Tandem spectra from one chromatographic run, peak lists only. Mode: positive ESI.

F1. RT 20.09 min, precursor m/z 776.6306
184.0641:4 385.2709:19 386.2849:29 387.3325:25 390.3055:64 391.2967:100 392.2822:49 495.4145:3 509.4026:2 510.2933:2 591.5889:20 593.6389:2 635.6286:22 716.4930:6 717.5553:18 718.5518:3 733.5676:4 758.6091:28

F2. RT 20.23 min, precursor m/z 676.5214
95.0862:3 97.1018:5 109.1018:3 124.9386:3 135.1178:4 150.1371:2 220.2175:2 266.2852:8 267.2896:9 268.2933:4 311.2595:72 312.2137:2 312.2630:100 313.2658:60 364.2621:8 365.2661:13 366.2684:10 535.5110:7

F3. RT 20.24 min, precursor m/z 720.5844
184.0741:100 185.0778:24 186.0786:10

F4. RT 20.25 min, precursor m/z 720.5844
184.0043:100 185.0210:29 186.0638:12 676.2828:3 677.5150:2

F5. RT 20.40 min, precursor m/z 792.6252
184.0124:18 526.4195:2 605.5673:4 606.6239:6 607.6048:33 612.8540:2 651.5532:100 732.6306:6 733.5858:20 734.6542:61 749.5065:5 774.7055:10

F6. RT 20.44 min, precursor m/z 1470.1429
734.6385:62 735.6703:100 736.6908:50 748.7563:10 749.6981:16 750.7437:8 917.7573:3 918.7427:4 919.6779:6 1410.7659:2 1411.4595:3

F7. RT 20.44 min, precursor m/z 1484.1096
489.3689:5 746.6960:17 751.0988:34 753.7805:60 757.7533:14 763.8593:9 935.0918:3 963.7820:22 1118.4005:100 1220.1158:43 1309.8015:15

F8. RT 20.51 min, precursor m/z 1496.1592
734.6447:71 735.6055:100 736.6276:48 748.5742:7 749.6995:15 750.7043:7 760.6401:68 761.6145:99 762.5909:62 774.6713:5 775.6817:17 776.7240:10 918.6964:4 919.5693:5 943.7316:5 944.7675:5 945.6162:5 1437.2415:13

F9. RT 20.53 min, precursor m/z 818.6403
184.0719:95 480.4202:4 578.4487:9 631.5787:2 633.6967:5 677.6588:19 758.6298:3 760.6036:100

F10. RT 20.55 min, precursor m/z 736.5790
184.0741:100 185.0778:26 186.0786:10

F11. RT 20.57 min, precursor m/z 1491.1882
730.8273:7 731.6335:48 745.6300:2 759.9442:6 760.6307:73 774.6375:9 942.1666:4 943.6239:100

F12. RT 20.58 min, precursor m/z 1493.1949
731.5630:39 732.6562:63 733.6201:31 745.8079:4 746.6529:3 747.6921:4 760.6217:52 761.6258:76 762.6230:49 774.5505:7 775.7393:8 776.7390:4 865.8242:2 943.6056:42 944.6567:100 945.6965:66 1433.2638:3 1434.1671:3

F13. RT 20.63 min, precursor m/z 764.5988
184.0742:100 185.0778:44 186.0786:47 187.0820:11

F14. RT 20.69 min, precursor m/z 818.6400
184.1001:5 633.5983:16 677.5378:14 758.6258:4 760.5834:100 761.5397:3

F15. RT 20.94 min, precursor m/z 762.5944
184.0089:100 184.9894:21 186.0336:6 506.2989:3 718.4371:4 719.5283:5

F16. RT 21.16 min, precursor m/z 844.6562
184.1869:3 659.6118:100 703.6957:13 786.6401:31

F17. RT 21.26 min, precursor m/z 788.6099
184.0742:100 185.0777:19 186.0785:6

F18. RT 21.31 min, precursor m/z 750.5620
146.9825:3 184.0742:100 185.0778:25 186.0788:9

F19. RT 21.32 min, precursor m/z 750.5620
184.0281:100 185.0124:17 186.1391:6 359.3355:4 364.2814:6 386.3071:2 387.3140:5 390.3228:3 392.3520:9 625.5135:15 626.5076:33 663.4756:7 705.8367:2 706.5565:26 707.5444:19 732.5024:5

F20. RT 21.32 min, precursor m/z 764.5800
280.2630:3 361.3780:4 378.2892:100 387.3060:48 404.3239:21 746.5890:16

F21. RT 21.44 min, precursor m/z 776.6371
184.0642:100 185.0566:23 186.0715:7 385.3967:4 392.3449:10 652.6086:4 732.7542:5 733.7026:8

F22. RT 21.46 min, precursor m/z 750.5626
146.9822:2 184.0743:100 185.0779:21 186.0788:12

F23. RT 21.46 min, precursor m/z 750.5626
184.0650:100 185.1472:23 186.0947:12 364.2091:24 387.3777:15 390.3802:17 392.3014:24 462.4330:7 482.7631:6 609.5690:14 626.5544:36 627.6745:7 652.7904:7 663.4279:9 706.9174:7 707.6746:29 721.3126:14 732.5170:10

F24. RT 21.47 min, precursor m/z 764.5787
95.0859:2 102.1283:4 104.1078:2 121.1021:2 146.9823:5 184.0741:100 185.0777:14 186.0784:8 280.3021:2 359.2595:4 387.2906:17

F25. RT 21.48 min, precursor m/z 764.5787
184.0250:47 185.0175:13 359.2413:22 373.2318:5 378.2598:100 387.2809:50 392.3030:15 404.2800:16 406.3179:88 462.4233:6 579.5175:5 623.6061:10 639.5839:6 640.5991:29 663.4158:5 721.5996:6 734.3491:12 746.6173:35

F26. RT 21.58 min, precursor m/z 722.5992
184.0742:100 185.0779:25 186.0786:11

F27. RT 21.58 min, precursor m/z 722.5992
184.0795:100 185.0759:28 186.0669:11

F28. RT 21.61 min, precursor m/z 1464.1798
719.9409:9 720.6235:100 734.6308:10 744.0272:10 744.6276:59 758.6221:13 903.6527:4 927.5856:8 1405.1367:5

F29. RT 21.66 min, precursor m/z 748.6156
184.0632:100 185.0837:25 186.1026:8 386.3059:4 607.6731:9 625.7200:3 705.5272:54

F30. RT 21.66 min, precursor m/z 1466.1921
720.6112:100 721.5922:10 722.6253:2 734.6425:15 744.6587:4 745.8443:12 746.6355:94 760.6726:16 903.5634:7 928.8472:3 929.6932:8 1407.1827:8

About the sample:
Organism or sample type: Homo sapiens
Mass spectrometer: LTQ Orbitrap Velos
Preparation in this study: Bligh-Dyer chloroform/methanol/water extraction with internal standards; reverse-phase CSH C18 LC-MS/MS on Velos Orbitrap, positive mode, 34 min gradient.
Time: 48 h
Treatment: viral protein NSP7 plasmid
Material: cells
Strain: HEK293T
Project: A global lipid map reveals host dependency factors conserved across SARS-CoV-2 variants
